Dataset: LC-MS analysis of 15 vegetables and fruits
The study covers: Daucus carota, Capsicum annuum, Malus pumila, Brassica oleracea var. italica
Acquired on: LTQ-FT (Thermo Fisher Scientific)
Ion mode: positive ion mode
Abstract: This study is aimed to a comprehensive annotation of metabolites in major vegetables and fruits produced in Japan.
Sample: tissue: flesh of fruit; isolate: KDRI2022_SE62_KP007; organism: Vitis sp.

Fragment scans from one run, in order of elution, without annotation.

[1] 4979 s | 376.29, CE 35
ProductMz | RelativeIntensity [%]
----- | -----
341.30 | 100
359.18 | 91
358.36 | 59
340.46 | 51
283.17 | 38
347.38 | 31
322.39 | 28
346.31 | 24
302.19 | 23
298.88 | 21
319.06 | 20
315.92 | 20
259.42 | 18
187.03 | 16
180.91 | 16
343.82 | 15
265.87 | 15
189.15 | 14
122.96 | 13
205.00 | 12
141.05 | 11
195.22 | 11

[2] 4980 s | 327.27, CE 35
ProductMz | RelativeIntensity [%]
----- | -----
310.16 | 100
282.24 | 13
213.97 | 6
250.20 | 6
310.90 | 6

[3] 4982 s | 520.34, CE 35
ProductMz | RelativeIntensity [%]
----- | -----
502.41 | 100
184.01 | 33

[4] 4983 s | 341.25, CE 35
ProductMz | RelativeIntensity [%]
----- | -----
325.20 | 100
307.35 | 6

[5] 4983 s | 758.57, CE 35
ProductMz | RelativeIntensity [%]
----- | -----
740.23 | 100
575.60 | 85
440.75 | 60
722.46 | 55
678.30 | 48
549.49 | 38
472.41 | 37
595.71 | 32
433.31 | 32
349.13 | 30
670.68 | 29
502.41 | 28
536.50 | 23
646.52 | 23
578.22 | 22
431.48 | 22
625.84 | 19
645.56 | 17
741.66 | 16
517.42 | 16
281.30 | 13
465.36 | 13

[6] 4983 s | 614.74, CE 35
ProductMz | RelativeIntensity [%]
----- | -----
425.05 | 100
596.02 | 74
578.92 | 60
570.75 | 53
483.31 | 50
592.07 | 49
596.96 | 45
227.03 | 40
525.37 | 38
412.27 | 38
392.29 | 37
248.06 | 36
270.15 | 36
597.88 | 35
555.54 | 35
415.36 | 34
409.18 | 31
371.98 | 29
569.48 | 29
233.37 | 29
283.18 | 27
542.29 | 27

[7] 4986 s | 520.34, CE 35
ProductMz | RelativeIntensity [%]
----- | -----
502.41 | 100
184.11 | 35

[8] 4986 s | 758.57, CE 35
ProductMz | RelativeIntensity [%]
----- | -----
740.65 | 100
727.19 | 86
601.73 | 83
653.67 | 78
711.84 | 72
575.83 | 68
387.36 | 52
578.29 | 42
401.45 | 41
722.17 | 40
671.74 | 39
741.59 | 38
726.54 | 38
491.13 | 34
381.83 | 33
345.30 | 32
444.22 | 32
461.04 | 30
702.18 | 29
300.08 | 27
510.48 | 26
290.21 | 24

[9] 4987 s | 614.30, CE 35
ProductMz | RelativeIntensity [%]
----- | -----
596.28 | 100
578.36 | 48
554.65 | 42
597.06 | 40
500.74 | 40
311.12 | 36
574.64 | 35
412.27 | 35
567.57 | 32
441.23 | 31
568.46 | 27
513.28 | 26
238.12 | 25
250.41 | 24
605.39 | 24
496.52 | 23
582.97 | 23
494.46 | 23
595.51 | 23
533.81 | 22
368.89 | 22
221.03 | 22

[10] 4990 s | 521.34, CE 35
ProductMz | RelativeIntensity [%]
----- | -----
503.50 | 100
502.42 | 58
183.99 | 51
185.06 | 6

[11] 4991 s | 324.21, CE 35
ProductMz | RelativeIntensity [%]
----- | -----
268.22 | 100

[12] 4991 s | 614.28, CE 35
ProductMz | RelativeIntensity [%]
----- | -----
596.01 | 100
597.04 | 60
415.10 | 49
567.60 | 47
605.16 | 34
409.15 | 31
578.32 | 31
358.39 | 22
591.53 | 22
457.58 | 21
553.27 | 20
554.67 | 20
198.21 | 19
279.73 | 19
583.91 | 18
527.40 | 17
483.99 | 17
551.29 | 17
497.20 | 16
259.15 | 16
412.09 | 16
426.54 | 14

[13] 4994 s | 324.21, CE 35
ProductMz | RelativeIntensity [%]
----- | -----
268.15 | 100

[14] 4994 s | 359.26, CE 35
ProductMz | RelativeIntensity [%]
----- | -----
341.17 | 100
251.24 | 12
265.30 | 8
247.37 | 6
285.16 | 6
322.97 | 6
109.01 | 4
310.20 | 4

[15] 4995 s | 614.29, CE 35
ProductMz | RelativeIntensity [%]
----- | -----
596.61 | 100
416.12 | 46
567.56 | 41
569.01 | 40
584.56 | 39
369.01 | 29
426.88 | 28
287.31 | 28
529.27 | 27
590.58 | 25
586.67 | 24
550.88 | 23
439.44 | 23
468.44 | 22
554.47 | 22
548.65 | 22
252.03 | 21
341.30 | 21
356.23 | 21
284.11 | 20
367.55 | 20
551.98 | 20

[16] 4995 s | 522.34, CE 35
ProductMz | RelativeIntensity [%]
----- | -----
504.50 | 100
503.41 | 31
184.06 | 20
186.06 | 7
502.20 | 7
185.03 | 6

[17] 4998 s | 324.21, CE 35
ProductMz | RelativeIntensity [%]
----- | -----
268.15 | 100

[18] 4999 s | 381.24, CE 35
ProductMz | RelativeIntensity [%]
----- | -----
363.27 | 100
321.30 | 5

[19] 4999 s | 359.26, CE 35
ProductMz | RelativeIntensity [%]
----- | -----
341.34 | 100
251.12 | 23
340.71 | 19
247.22 | 9
265.32 | 9
323.18 | 8
271.06 | 6
133.02 | 4

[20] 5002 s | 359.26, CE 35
ProductMz | RelativeIntensity [%]
----- | -----
341.16 | 100
251.34 | 15
323.17 | 7
265.13 | 6
253.14 | 5
268.48 | 5
315.24 | 4

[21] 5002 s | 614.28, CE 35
ProductMz | RelativeIntensity [%]
----- | -----
595.91 | 100
568.66 | 36
572.63 | 25
452.38 | 24
424.54 | 24
331.27 | 23
252.41 | 21
520.16 | 20
323.35 | 20
597.63 | 19
565.73 | 19
481.48 | 18
580.75 | 18
335.35 | 17
333.21 | 17
229.16 | 16
540.28 | 16
279.23 | 16
245.44 | 15
457.45 | 14
241.24 | 14
251.13 | 14

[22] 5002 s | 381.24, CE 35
ProductMz | RelativeIntensity [%]
----- | -----
363.25 | 100
362.64 | 6
321.31 | 4
290.91 | 4

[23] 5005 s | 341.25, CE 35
ProductMz | RelativeIntensity [%]
----- | -----
325.35 | 100
324.68 | 11
307.26 | 11

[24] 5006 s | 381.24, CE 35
ProductMz | RelativeIntensity [%]
----- | -----
363.33 | 100

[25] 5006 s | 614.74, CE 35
ProductMz | RelativeIntensity [%]
----- | -----
597.18 | 100
596.16 | 78
569.35 | 31
570.62 | 28
478.60 | 26
342.24 | 24
578.04 | 23
456.41 | 22
353.22 | 20
245.15 | 19
541.55 | 19
567.33 | 18
487.36 | 16
578.92 | 15
515.26 | 15
554.35 | 15
583.49 | 15
194.87 | 14
409.41 | 14
437.45 | 14
526.18 | 14
425.04 | 14

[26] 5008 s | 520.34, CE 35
ProductMz | RelativeIntensity [%]
----- | -----
502.40 | 100
184.04 | 34

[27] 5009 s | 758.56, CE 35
ProductMz | RelativeIntensity [%]
----- | -----
740.43 | 100
626.94 | 37
722.50 | 37
393.52 | 24
715.09 | 21
466.91 | 19
552.41 | 18
694.40 | 17
726.95 | 17
660.10 | 17
741.26 | 16
227.22 | 14
439.30 | 13
619.52 | 13
525.64 | 13
614.46 | 13
641.38 | 12
717.53 | 12
698.15 | 11
442.51 | 11
509.27 | 11
358.48 | 11

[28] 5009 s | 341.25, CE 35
ProductMz | RelativeIntensity [%]
----- | -----
325.18 | 100
307.27 | 7

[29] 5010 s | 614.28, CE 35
ProductMz | RelativeIntensity [%]
----- | -----
596.61 | 100
597.59 | 63
595.38 | 50
508.36 | 42
578.10 | 42
550.32 | 40
520.25 | 38
554.72 | 35
482.47 | 32
510.03 | 31
568.57 | 31
507.32 | 30
525.01 | 29
416.34 | 26
216.98 | 24
351.20 | 24
310.15 | 23
542.59 | 22
365.05 | 22
555.35 | 21
553.66 | 21
367.10 | 19

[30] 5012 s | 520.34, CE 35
ProductMz | RelativeIntensity [%]
----- | -----
502.41 | 100
184.08 | 33

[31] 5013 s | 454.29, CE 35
ProductMz | RelativeIntensity [%]
----- | -----
437.29 | 100
314.27 | 79
394.08 | 9
409.20 | 7

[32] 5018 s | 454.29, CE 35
ProductMz | RelativeIntensity [%]
----- | -----
437.26 | 100
314.29 | 74
436.38 | 15
313.45 | 13
394.10 | 6
409.25 | 5

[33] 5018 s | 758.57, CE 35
ProductMz | RelativeIntensity [%]
----- | -----
740.60 | 100
708.06 | 58
722.45 | 46
592.44 | 44
601.70 | 41
655.38 | 32
741.51 | 32
565.35 | 30
705.19 | 29
700.45 | 28
638.63 | 27
590.60 | 26
665.45 | 25
267.02 | 23
646.66 | 20
623.22 | 20
522.59 | 20
410.29 | 20
758.96 | 18
525.42 | 17
664.35 | 16
696.91 | 14

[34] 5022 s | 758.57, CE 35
ProductMz | RelativeIntensity [%]
----- | -----
723.41 | 100
704.15 | 56
727.24 | 50
313.37 | 47
502.50 | 46
578.95 | 44
711.71 | 43
670.73 | 42
267.10 | 41
447.28 | 40
500.14 | 32
658.48 | 32
298.83 | 31
411.46 | 31
494.49 | 29
568.45 | 28
656.42 | 27
712.38 | 25
683.40 | 24
331.30 | 21
739.97 | 21
582.88 | 20

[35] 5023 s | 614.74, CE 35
ProductMz | RelativeIntensity [%]
----- | -----
531.53 | 100
596.41 | 90
471.41 | 61
333.41 | 60
597.30 | 59
551.27 | 50
555.35 | 49
368.14 | 48
335.25 | 46
306.81 | 46
572.45 | 43
327.38 | 43
450.83 | 36
583.63 | 35
526.30 | 34
250.08 | 34
325.21 | 33
415.28 | 33
539.96 | 30
578.47 | 29
579.20 | 27
323.15 | 27

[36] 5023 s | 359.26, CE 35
ProductMz | RelativeIntensity [%]
----- | -----
341.20 | 100
251.23 | 32
265.24 | 20
148.97 | 6
247.23 | 5
268.13 | 4
135.00 | 4

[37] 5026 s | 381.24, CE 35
ProductMz | RelativeIntensity [%]
----- | -----
363.25 | 100
364.29 | 4

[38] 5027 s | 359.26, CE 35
ProductMz | RelativeIntensity [%]
----- | -----
341.34 | 100
340.60 | 20
251.27 | 17
265.31 | 14
247.29 | 6
132.85 | 5
350.48 | 5

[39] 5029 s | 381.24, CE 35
ProductMz | RelativeIntensity [%]
----- | -----
363.27 | 100
323.29 | 4

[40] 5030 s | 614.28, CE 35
ProductMz | RelativeIntensity [%]
----- | -----
596.45 | 100
554.79 | 85
595.38 | 68
402.47 | 63
507.34 | 59
586.63 | 58
431.62 | 55
280.95 | 55
323.16 | 55
572.15 | 54
569.47 | 53
422.48 | 53
229.40 | 50
399.27 | 50
521.11 | 48
324.18 | 47
553.58 | 47
278.64 | 44
572.83 | 43
568.66 | 42
333.41 | 39
556.27 | 38

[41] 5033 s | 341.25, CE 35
ProductMz | RelativeIntensity [%]
----- | -----
325.23 | 100
307.22 | 5

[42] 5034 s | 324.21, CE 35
ProductMz | RelativeIntensity [%]
----- | -----
268.12 | 100

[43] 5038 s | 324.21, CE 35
ProductMz | RelativeIntensity [%]
----- | -----
268.12 | 100

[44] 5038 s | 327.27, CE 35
ProductMz | RelativeIntensity [%]
----- | -----
310.18 | 100
282.28 | 9
250.30 | 5
214.06 | 5
292.26 | 4
228.18 | 4

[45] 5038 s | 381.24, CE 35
ProductMz | RelativeIntensity [%]
----- | -----
363.21 | 100
323.17 | 8
335.27 | 6
364.27 | 5
345.20 | 4

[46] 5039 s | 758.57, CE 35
ProductMz | RelativeIntensity [%]
----- | -----
740.79 | 100
414.36 | 69
583.39 | 69
343.26 | 68
599.38 | 67
688.01 | 61
697.40 | 58
744.46 | 57
603.10 | 54
269.40 | 49
409.37 | 49
451.15 | 45
279.10 | 44
385.32 | 41
597.52 | 40
503.03 | 39
505.43 | 38
709.16 | 38
707.50 | 36
321.19 | 35
262.98 | 34
487.14 | 34

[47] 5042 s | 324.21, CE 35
ProductMz | RelativeIntensity [%]
----- | -----
268.14 | 100

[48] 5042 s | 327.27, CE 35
ProductMz | RelativeIntensity [%]
----- | -----
310.20 | 100
282.24 | 7
250.15 | 7
292.15 | 5
228.12 | 5

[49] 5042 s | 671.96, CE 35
ProductMz | RelativeIntensity [%]
----- | -----
653.32 | 100
583.48 | 100
393.54 | 88
524.26 | 79
540.41 | 68
611.78 | 66
394.96 | 59
623.92 | 57
363.29 | 55
585.37 | 54
534.48 | 52
541.52 | 47
547.36 | 45
483.35 | 43
625.74 | 43
557.48 | 42
626.72 | 42
335.19 | 40
337.40 | 40
379.42 | 37
576.53 | 37
347.17 | 36

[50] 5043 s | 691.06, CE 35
ProductMz | RelativeIntensity [%]
----- | -----
672.51 | 100
483.53 | 56
673.35 | 37
647.75 | 36
668.28 | 34
596.92 | 25
654.57 | 23
633.59 | 20
603.05 | 20
636.40 | 18
518.37 | 18
617.35 | 16
259.26 | 15
589.39 | 15
407.17 | 14
690.67 | 14
657.55 | 14
641.29 | 13
547.28 | 13
619.64 | 12
660.43 | 12
413.37 | 11

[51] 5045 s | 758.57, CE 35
ProductMz | RelativeIntensity [%]
----- | -----
740.40 | 100
721.85 | 27
338.59 | 20
382.51 | 19
563.32 | 19
421.04 | 18
725.65 | 17
722.59 | 15
317.38 | 15
605.07 | 15
389.76 | 15
500.99 | 13
277.10 | 13
297.62 | 11
491.45 | 10
568.33 | 10
691.08 | 9
350.08 | 9
590.64 | 9
353.04 | 8
482.38 | 8
325.26 | 7

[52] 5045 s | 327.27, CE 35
ProductMz | RelativeIntensity [%]
----- | -----
310.26 | 100
309.64 | 16
282.33 | 12
250.30 | 8
292.14 | 7
129.02 | 5
228.19 | 5
213.66 | 4

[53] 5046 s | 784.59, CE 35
ProductMz | RelativeIntensity [%]
----- | -----
450.21 | 100
594.43 | 92
766.59 | 68
481.43 | 59
578.38 | 53
474.08 | 53
489.54 | 48
505.66 | 46
640.53 | 46
756.29 | 46
396.11 | 45
460.98 | 33
663.51 | 30
269.02 | 29
419.38 | 29
414.31 | 29
426.15 | 28
579.29 | 26
327.34 | 24
423.48 | 23
524.26 | 21
425.17 | 21

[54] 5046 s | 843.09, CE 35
ProductMz | RelativeIntensity [%]
----- | -----
816.31 | 100
383.34 | 89
781.38 | 79
479.24 | 56
824.16 | 50
669.05 | 49
796.70 | 46
746.42 | 41
780.47 | 38
541.34 | 35
641.26 | 33
695.45 | 32
363.20 | 31
453.32 | 28
476.40 | 23
696.36 | 22
712.54 | 22
797.66 | 18
782.54 | 18
661.66 | 17
305.18 | 17
349.56 | 13

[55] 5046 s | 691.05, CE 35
ProductMz | RelativeIntensity [%]
----- | -----
659.48 | 100
672.76 | 87
355.17 | 85
637.07 | 81
538.64 | 70
617.21 | 70
251.97 | 69
503.38 | 69
629.51 | 67
490.43 | 66
281.37 | 64
576.42 | 63
409.27 | 62
627.63 | 62
489.27 | 59
588.75 | 54
584.49 | 53
616.33 | 52
601.36 | 52
426.92 | 50
596.07 | 49
367.73 | 49

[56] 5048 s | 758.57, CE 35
ProductMz | RelativeIntensity [%]
----- | -----
464.41 | 100
527.34 | 75
696.89 | 73
740.17 | 68
520.56 | 65
722.76 | 65
399.21 | 55
336.42 | 55
512.15 | 53
575.62 | 52
570.46 | 52
281.28 | 50
601.71 | 48
612.60 | 46
326.18 | 42
681.40 | 37
692.15 | 36
648.09 | 35
339.02 | 33
475.34 | 33
274.03 | 33
670.52 | 32

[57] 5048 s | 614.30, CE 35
ProductMz | RelativeIntensity [%]
----- | -----
595.64 | 100
596.39 | 96
465.30 | 80
597.37 | 48
351.24 | 46
569.11 | 42
584.38 | 39
525.51 | 36
309.39 | 36
340.44 | 34
277.96 | 34
464.25 | 34
540.31 | 33
572.62 | 32
579.03 | 29
556.88 | 29
304.99 | 29
426.42 | 25
209.16 | 25
516.48 | 24
560.10 | 22
579.72 | 21

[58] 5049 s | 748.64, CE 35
ProductMz | RelativeIntensity [%]
----- | -----
730.02 | 100
293.37 | 98
674.38 | 76
615.27 | 74
685.28 | 62
485.55 | 46
571.03 | 44
739.06 | 40
730.79 | 39
630.94 | 34
658.09 | 33
307.11 | 29
335.27 | 29
575.04 | 29
658.73 | 29
294.38 | 27
660.47 | 26
298.30 | 26
388.31 | 26
405.29 | 26
378.31 | 26
546.34 | 25

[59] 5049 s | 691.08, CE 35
ProductMz | RelativeIntensity [%]
----- | -----
673.04 | 100
297.14 | 79
655.19 | 64
470.52 | 62
510.57 | 61
644.21 | 60
369.22 | 58
599.18 | 56
351.19 | 55
477.36 | 54
500.81 | 53
487.73 | 53
658.18 | 53
630.18 | 52
350.18 | 52
662.68 | 51
311.04 | 47
349.45 | 47
653.32 | 38
670.44 | 37
447.23 | 36
659.59 | 35

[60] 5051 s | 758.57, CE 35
ProductMz | RelativeIntensity [%]
----- | -----
502.70 | 100
716.63 | 47
731.46 | 44
669.77 | 37
699.43 | 36
470.40 | 29
430.18 | 29
565.18 | 29
650.81 | 29
722.50 | 27
541.53 | 26
740.66 | 25
671.35 | 23
694.80 | 22
280.96 | 21
296.40 | 21
610.82 | 21
658.48 | 21
420.31 | 21
609.49 | 21
573.41 | 20
638.57 | 19

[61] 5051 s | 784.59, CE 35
ProductMz | RelativeIntensity [%]
----- | -----
765.27 | 100
526.30 | 99
698.64 | 99
728.46 | 97
761.02 | 94
639.64 | 94
775.44 | 89
767.76 | 86
726.91 | 79
748.33 | 78
766.51 | 70
673.25 | 56
749.74 | 53
725.76 | 53
240.32 | 53
724.21 | 50
626.78 | 48
400.33 | 45
362.52 | 42
281.14 | 42
741.69 | 42
767.12 | 40

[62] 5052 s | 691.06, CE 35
ProductMz | RelativeIntensity [%]
----- | -----
672.45 | 100
673.36 | 59
690.87 | 56
549.59 | 52
663.52 | 49
491.51 | 48
587.61 | 45
667.73 | 41
556.58 | 32
363.44 | 31
613.58 | 29
637.83 | 29
511.44 | 28
199.23 | 26
535.57 | 24
632.33 | 24
543.58 | 22
454.03 | 22
375.33 | 22
263.38 | 22
603.25 | 22
612.83 | 21

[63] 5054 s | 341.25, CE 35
ProductMz | RelativeIntensity [%]
----- | -----
325.24 | 100
307.22 | 9
